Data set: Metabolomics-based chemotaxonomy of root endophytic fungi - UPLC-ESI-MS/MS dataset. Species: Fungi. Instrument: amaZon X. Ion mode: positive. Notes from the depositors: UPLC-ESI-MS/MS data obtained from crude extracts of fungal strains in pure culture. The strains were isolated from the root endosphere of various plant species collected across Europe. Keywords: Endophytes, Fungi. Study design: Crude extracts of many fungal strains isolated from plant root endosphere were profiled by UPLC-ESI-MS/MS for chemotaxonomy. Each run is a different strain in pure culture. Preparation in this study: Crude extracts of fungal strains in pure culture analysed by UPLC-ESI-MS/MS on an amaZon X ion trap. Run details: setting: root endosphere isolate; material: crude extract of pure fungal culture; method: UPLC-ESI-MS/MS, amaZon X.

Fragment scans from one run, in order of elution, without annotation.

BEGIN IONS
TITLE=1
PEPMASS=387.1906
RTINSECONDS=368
123.1091 7
132.1108 4
133.0863 6
151.0919 85
152.0976 6
159.0596 51
160.0943 7
177.0840 19
219.0908 29
272.1532 9
283.1056 5
300.1237 15
309.1548 19
310.1313 5
327.1193 100
328.1154 17
369.1144 25
370.0868 5
END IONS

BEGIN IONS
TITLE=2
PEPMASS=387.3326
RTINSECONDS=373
123.1091 11
133.1047 5
151.0701 82
152.0654 6
159.0928 53
160.0937 5
162.0483 14
177.1046 19
219.0686 23
220.1013 5
221.0564 5
272.1655 10
283.0428 8
300.1462 17
301.1066 6
309.1528 23
310.1759 5
327.0988 100
328.0638 16
368.0573 9
369.1289 33
370.1559 9
END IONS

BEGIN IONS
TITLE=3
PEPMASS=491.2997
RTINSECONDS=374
208.9414 69
226.9282 21
256.0844 19
256.9598 32
271.0530 13
281.9252 15
284.9717 17
317.8685 13
326.1836 19
336.2443 13
366.0792 21
379.3144 19
407.0530 15
412.1477 13
427.1490 15
428.2093 15
429.2089 14
433.2322 24
437.3317 17
444.1743 14
446.0429 17
446.2826 15
447.0045 15
448.0329 24
456.0824 25
457.0772 14
458.2050 17
459.0326 20
460.0693 23
463.7575 17
468.5218 17
472.1848 81
473.1169 100
474.1349 92
475.0745 41
476.8968 15
END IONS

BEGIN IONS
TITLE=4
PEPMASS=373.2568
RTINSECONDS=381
121.0138 6
136.9592 4
156.8968 5
199.0186 4
207.0632 5
209.0284 6
216.2030 5
223.1577 7
233.1362 4
235.1156 6
240.9637 5
245.1471 5
248.8657 5
259.1157 4
261.0325 10
277.0896 4
282.0004 11
283.0279 4
309.1011 5
313.1224 20
315.1122 5
327.0468 9
328.9659 5
335.9904 6
344.0818 12
350.1470 6
354.1031 4
355.0856 100
356.0929 24
356.9117 6
367.8425 5
END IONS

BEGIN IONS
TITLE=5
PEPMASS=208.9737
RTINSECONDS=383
133.0475 33
135.0354 49
136.9281 14
138.9591 8
145.1152 11
149.0860 5
153.0625 37
161.1041 100
163.0592 37
165.2093 10
169.0251 38
173.0674 89
179.0532 19
189.2292 23
190.0513 5
191.0072 72
END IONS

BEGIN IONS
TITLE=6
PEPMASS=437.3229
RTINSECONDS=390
202.0474 12
211.0387 8
229.0962 5
229.9977 6
231.0175 6
270.9890 11
286.0206 33
287.0450 9
299.0502 27
307.1446 5
373.0252 4
376.0973 37
377.0805 17
378.1037 14
386.0915 4
389.1060 7
391.0759 48
392.1217 22
393.1915 9
394.0592 5
399.0797 5
404.0825 44
405.1184 20
406.1256 6
407.0946 16
408.0909 5
409.1160 23
417.1013 14
419.1068 41
420.1049 11
422.0998 100
423.1227 14
END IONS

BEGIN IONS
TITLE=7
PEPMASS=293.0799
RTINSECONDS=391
121.0910 12
159.1200 5
161.1652 5
163.0706 5
165.0951 5
202.1173 4
215.0401 17
221.0046 6
229.1490 9
231.1599 12
235.0656 7
247.1999 4
249.1241 7
257.0880 100
261.0119 5
273.1104 22
275.1091 25
END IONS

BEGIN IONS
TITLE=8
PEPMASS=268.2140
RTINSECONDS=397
103.1132 19
123.0220 6
134.0843 15
137.8970 9
138.1515 13
138.9592 7
140.0525 9
141.1442 11
143.0813 5
145.1194 7
147.0216 10
151.0520 8
156.0532 43
156.9271 6
161.0199 6
165.0530 12
174.9701 12
179.1501 9
181.0844 7
196.9279 6
198.0219 14
207.0219 16
208.1161 12
209.1616 39
212.9907 20
221.0080 18
223.2716 13
225.0630 100
235.0218 5
238.9595 19
243.9284 14
249.1056 41
249.9609 17
250.2981 11
251.0204 23
251.1504 6
END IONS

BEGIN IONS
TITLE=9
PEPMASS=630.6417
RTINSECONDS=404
186.1028 8
191.0997 7
219.0617 11
287.1569 8
290.0484 8
299.1631 14
332.1094 73
333.1674 11
358.1426 7
374.0946 6
375.1981 12
376.1531 9
402.2461 5
403.1516 72
404.1838 14
412.2437 23
417.2450 23
418.2335 5
445.2439 46
446.2497 16
470.9202 5
471.1914 19
472.1947 9
488.2895 42
489.1935 7
498.2120 5
516.2346 88
517.2950 17
559.3055 9
560.2413 7
612.2922 100
613.2864 33
614.3291 7
END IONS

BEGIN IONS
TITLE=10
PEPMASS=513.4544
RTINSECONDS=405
320.1315 8
387.1478 81
388.1572 16
389.2550 4
453.0753 6
465.1603 5
468.2729 6
478.1616 5
494.1588 5
495.1431 18
496.1387 100
497.1661 35
END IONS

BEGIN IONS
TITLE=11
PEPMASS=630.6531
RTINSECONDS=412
191.0704 6
219.1019 7
245.0760 6
287.1509 15
332.0845 46
333.1183 11
358.1415 9
374.0784 5
375.1804 12
400.2025 8
403.1512 30
404.1680 15
412.2513 13
417.2228 27
418.1535 6
431.1997 7
443.2275 7
445.0352 10
445.2501 14
446.1637 6
470.9630 7
471.2304 26
472.0962 10
488.2568 40
489.2535 9
498.2286 5
516.2328 78
517.1925 15
560.3658 5
570.0880 4
581.6792 5
596.9723 5
611.2155 13
612.2786 100
613.2893 34
614.2983 10
END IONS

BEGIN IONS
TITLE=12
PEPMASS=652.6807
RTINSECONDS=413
202.1781 13
242.0773 15
299.0090 20
329.1439 16
337.1405 12
375.1518 31
376.1441 13
377.1353 28
426.2873 10
446.3343 10
451.3599 12
496.3768 26
506.1770 9
510.2817 17
511.2519 18
523.1665 10
524.3173 17
539.1697 15
541.4219 14
553.3005 24
555.2557 12
577.2892 11
604.0234 10
606.2985 19
607.2676 12
609.3012 10
613.8013 12
616.8720 15
619.2579 11
623.2522 51
624.3683 100
625.4110 24
633.1804 20
633.5135 21
634.2245 45
635.2231 44
END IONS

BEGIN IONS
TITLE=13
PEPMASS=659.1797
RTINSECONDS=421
288.0108 5
613.3015 9
623.2083 19
624.1549 9
639.2345 19
640.2604 16
641.2400 100
642.2404 30
END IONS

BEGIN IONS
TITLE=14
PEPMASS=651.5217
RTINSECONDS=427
369.1721 4
467.2255 4
476.2805 6
494.0812 4
495.2584 8
510.2696 17
511.2651 9
520.2819 11
534.2053 9
537.2328 4
538.1793 5
552.2587 27
553.2682 10
562.1909 6
580.2729 7
605.2625 33
606.2820 12
607.3265 7
623.2603 100
624.2786 38
625.2745 7
633.2647 54
634.2279 23
635.2140 8
END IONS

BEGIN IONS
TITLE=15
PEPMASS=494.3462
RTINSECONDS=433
387.1724 53
388.1806 9
434.9565 7
450.9832 6
475.1136 4
476.1703 6
478.9709 100
479.9732 25
480.9307 6
END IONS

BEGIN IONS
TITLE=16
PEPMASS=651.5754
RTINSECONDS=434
439.2053 5
449.2173 4
466.2224 4
467.2315 4
476.2979 7
495.2047 6
510.2655 23
511.2625 5
520.2349 9
534.3038 10
535.2267 4
538.1927 6
552.2693 15
553.2031 4
605.2887 32
606.2579 13
607.2772 6
623.2912 100
624.2539 30
625.2735 6
633.2458 42
634.2854 15
END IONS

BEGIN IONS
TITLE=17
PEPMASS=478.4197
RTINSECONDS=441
180.0265 11
191.9906 10
216.0029 9
223.9635 8
242.0986 8
267.1110 12
271.0751 56
275.1790 7
292.9645 15
293.1482 9
317.1247 13
334.1057 10
338.1041 8
339.1635 11
352.1445 10
353.6577 7
356.1900 7
367.2244 21
374.1938 8
376.7722 7
378.1519 10
379.1471 9
380.2664 11
386.1302 7
387.9856 12
406.1088 18
415.2094 14
417.0828 8
418.1322 8
442.1855 39
445.1476 7
447.1265 9
459.2263 40
460.2360 100
461.1927 52
468.7744 12
END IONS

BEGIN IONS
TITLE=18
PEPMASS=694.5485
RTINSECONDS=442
335.1161 9
348.0501 9
350.1262 7
367.0641 7
427.1107 6
433.1690 5
446.8448 6
457.0891 9
486.0628 16
504.3147 6
516.0078 7
519.3796 8
520.2244 10
551.5441 9
553.1732 5
554.2117 6
555.2333 9
560.4197 6
572.1003 10
595.2487 21
596.2751 11
609.8041 6
633.1042 9
641.1103 6
649.0358 9
650.2706 13
651.1948 6
657.0029 7
659.0829 10
666.3235 100
667.3201 35
668.2700 6
668.6002 6
675.1310 27
676.2728 25
677.1226 29
END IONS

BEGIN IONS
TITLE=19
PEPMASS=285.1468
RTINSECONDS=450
107.0844 7
109.0816 11
114.1171 10
115.1468 5
121.0841 14
135.0217 6
137.1687 7
138.0218 15
151.1608 14
152.0550 8
157.0534 8
167.8969 12
173.1763 8
177.0523 5
181.1466 7
182.1153 7
182.9902 7
186.1689 20
196.1155 7
199.0747 12
201.9281 8
203.0219 8
207.2404 7
221.0052 10
232.0220 7
237.2110 10
247.1161 19
248.1951 66
249.0958 21
251.0577 100
252.0682 31
261.0530 6
265.0427 39
265.1830 12
266.1007 87
267.1647 16
END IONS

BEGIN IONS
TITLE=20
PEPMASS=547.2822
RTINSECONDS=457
244.9378 9
285.0193 100
286.1003 17
292.0451 9
298.9575 10
305.1205 10
311.2405 8
313.0624 13
348.2583 9
367.1169 8
373.2932 8
386.1690 13
389.1374 18
390.2048 9
403.2098 8
418.0236 15
423.0557 16
443.2366 10
460.0964 9
470.0321 15
488.7945 13
489.1724 9
491.1475 10
511.1800 11
511.9911 9
513.2101 8
528.0566 18
528.3271 9
529.1818 73
529.6506 8
530.1053 28
531.0029 18
531.2760 14
532.1375 11
539.1469 11
543.1473 8
END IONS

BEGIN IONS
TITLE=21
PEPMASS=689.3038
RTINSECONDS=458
355.1174 9
356.1801 100
357.1418 19
669.2448 4
670.2637 8
687.2635 37
END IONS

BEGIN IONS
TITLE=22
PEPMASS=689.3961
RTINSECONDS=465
333.1518 6
355.1368 6
356.0846 10
360.8968 4
479.1721 6
480.2475 5
481.8965 5
523.1046 4
529.7731 5
545.2128 5
561.8981 5
564.1781 5
574.2700 6
579.4919 4
603.1362 4
620.0933 5
627.1176 4
628.4945 4
636.1414 4
642.0974 5
652.2141 20
653.1995 10
654.2065 5
657.4721 8
660.2550 5
667.0793 5
669.1725 13
670.2455 50
671.1216 13
671.3110 9
672.1672 10
673.1777 5
674.4906 5
687.3420 100
END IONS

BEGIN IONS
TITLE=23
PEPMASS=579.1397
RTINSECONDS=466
222.1479 10
233.0814 15
279.1053 9
283.0665 10
285.1042 9
319.0772 20
327.1815 12
345.1388 92
346.1339 27
369.1728 26
370.1100 16
385.2797 11
386.1520 9
387.1805 8
399.2925 9
400.1577 13
411.1595 15
413.0542 8
427.1837 36
428.2103 18
431.1890 100
432.1140 15
451.1762 17
467.2259 55
468.2162 46
469.2832 9
521.1674 8
538.6238 11
551.2213 46
552.2763 14
559.0614 10
559.2527 9
560.2029 11
561.1809 45
562.2035 25
563.2513 8
END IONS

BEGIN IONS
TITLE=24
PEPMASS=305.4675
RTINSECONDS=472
219.0947 100
220.1077 15
221.1201 20
287.1754 24
288.1599 5
END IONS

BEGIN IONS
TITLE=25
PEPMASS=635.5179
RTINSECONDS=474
221.0864 4
227.0410 4
233.1050 8
249.1047 8
250.0790 4
282.1605 9
283.0914 13
307.0654 12
309.1425 12
310.1537 8
317.0836 5
327.1305 84
328.1102 19
339.0686 100
340.1093 47
341.0886 6
342.1425 9
553.2734 10
554.2946 4
571.1929 6
572.2424 6
573.2677 6
589.2554 10
590.1794 10
591.1935 31
592.2207 9
599.2327 10
601.1376 7
603.2027 5
605.1396 4
616.1945 5
617.1725 99
618.1562 50
619.2430 7
END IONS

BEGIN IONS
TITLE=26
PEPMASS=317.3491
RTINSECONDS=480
199.0089 11
241.0613 18
242.0348 5
245.0472 6
259.0441 4
267.0225 27
268.0356 7
273.0902 70
285.0480 100
286.0478 18
299.1598 15
END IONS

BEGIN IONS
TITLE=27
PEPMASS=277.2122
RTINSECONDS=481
149.0143 5
177.0831 18
203.0204 11
205.0417 63
206.0573 5
217.1159 5
223.0429 45
235.0577 100
236.0807 7
245.0416 30
246.1380 5
249.0897 8
259.0831 9
END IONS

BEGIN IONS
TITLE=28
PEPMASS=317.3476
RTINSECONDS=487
241.0262 16
245.1451 7
267.0972 29
273.1124 100
274.1165 7
285.0324 87
286.0490 8
297.1571 11
299.0890 9
END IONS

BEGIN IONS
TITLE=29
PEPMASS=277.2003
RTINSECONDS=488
121.0948 9
127.0712 5
145.0125 6
149.1342 5
163.1538 9
177.0470 17
187.0095 9
203.0508 10
205.0375 100
207.0429 5
217.0615 5
219.0167 4
223.0014 82
235.0214 47
236.0293 4
245.0457 28
249.0487 8
257.2007 8
259.1075 15
END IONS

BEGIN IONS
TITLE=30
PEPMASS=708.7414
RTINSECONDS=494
377.1651 4
496.2733 20
505.3305 8
547.2763 52
548.3122 16
591.2897 100
592.2645 31
593.2705 5
609.2958 5
664.3365 12
END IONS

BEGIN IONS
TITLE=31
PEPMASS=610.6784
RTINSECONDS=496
317.0738 100
318.0535 5
396.1800 5
423.1487 13
437.2473 7
495.1836 8
496.2193 25
497.2153 4
510.2570 9
551.2518 5
552.0731 4
578.0962 7
591.0995 9
592.2344 11
593.1349 8
END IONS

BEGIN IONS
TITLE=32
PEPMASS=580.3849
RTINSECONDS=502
285.1329 4
317.1545 8
367.1832 100
368.1969 25
418.2531 6
462.2440 18
463.2254 4
480.2196 91
481.2386 24
END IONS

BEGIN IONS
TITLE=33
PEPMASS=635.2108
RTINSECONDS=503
233.0703 4
249.0737 6
272.1251 11
300.1071 4
309.1234 8
327.1064 100
328.1336 25
329.1060 5
339.0820 11
467.1487 5
503.1682 5
521.0724 4
573.1802 4
590.2173 7
591.2208 16
592.1826 5
598.1704 4
599.1966 9
600.0293 5
600.2353 5
605.1603 5
606.2403 4
615.2334 22
616.2170 11
617.1863 54
618.1454 13
619.1301 5
619.3600 4
END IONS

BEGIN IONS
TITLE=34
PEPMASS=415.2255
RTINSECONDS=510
119.0784 100
120.1348 6
127.0447 6
133.1431 11
219.0593 13
251.1439 4
277.0046 8
279.1205 6
287.0577 14
288.1151 6
295.0532 17
303.0772 5
385.1438 5
391.2133 8
397.1764 16
398.2038 6
END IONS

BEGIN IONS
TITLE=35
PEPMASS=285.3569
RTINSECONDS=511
100.0840 8
110.0812 12
130.0842 10
158.8834 14
177.0057 18
184.9595 11
203.0911 42
223.1157 7
239.0531 24
241.0654 100
241.8980 5
248.2873 10
265.1142 35
265.9986 17
267.0161 88
268.0628 12
END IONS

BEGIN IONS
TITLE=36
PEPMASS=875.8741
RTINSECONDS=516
510.2145 6
557.1455 5
575.1743 82
576.1742 25
593.1920 100
594.1736 26
641.2531 6
857.3940 35
858.3633 16
END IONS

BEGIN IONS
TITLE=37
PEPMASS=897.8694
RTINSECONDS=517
385.1348 13
468.1139 7
469.1523 4
532.1628 28
533.1401 7
615.1989 12
617.3154 11
618.3409 9
645.3028 11
663.3090 6
688.3253 6
704.3488 14
705.3554 6
706.3146 7
707.2832 6
732.3318 22
733.3242 14
734.2877 4
750.3479 100
751.2975 33
752.3565 10
853.3895 13
854.4151 7
879.4130 30
880.3597 30
881.3826 10
END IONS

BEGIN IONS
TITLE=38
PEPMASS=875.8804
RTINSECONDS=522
510.1989 5
557.2145 5
575.1908 79
576.1837 23
593.1968 100
594.1818 29
641.2736 6
857.3815 39
858.3750 22
END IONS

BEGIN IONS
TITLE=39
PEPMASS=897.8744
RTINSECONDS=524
385.1351 11
468.1066 9
532.1851 30
533.1362 10
615.2011 18
617.2603 17
618.3065 10
645.3102 12
646.3553 6
663.2634 13
688.3328 8
689.4083 6
704.3499 13
706.3209 10
732.3044 21
733.3129 13
734.3744 5
735.3434 4
750.3278 100
751.3260 42
752.2773 9
853.3769 21
854.3741 8
862.3311 4
879.3723 34
879.4857 5
880.3467 29
881.3498 11
END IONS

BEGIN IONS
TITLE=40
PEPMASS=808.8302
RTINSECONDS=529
477.3202 8
494.3140 7
596.2761 18
597.2878 7
603.3766 7
604.3403 5
605.2988 11
606.2819 5
647.3588 98
648.3281 34
649.3818 7
690.3860 14
691.3348 100
692.3583 44
693.2799 5
764.4337 23
765.5462 6
END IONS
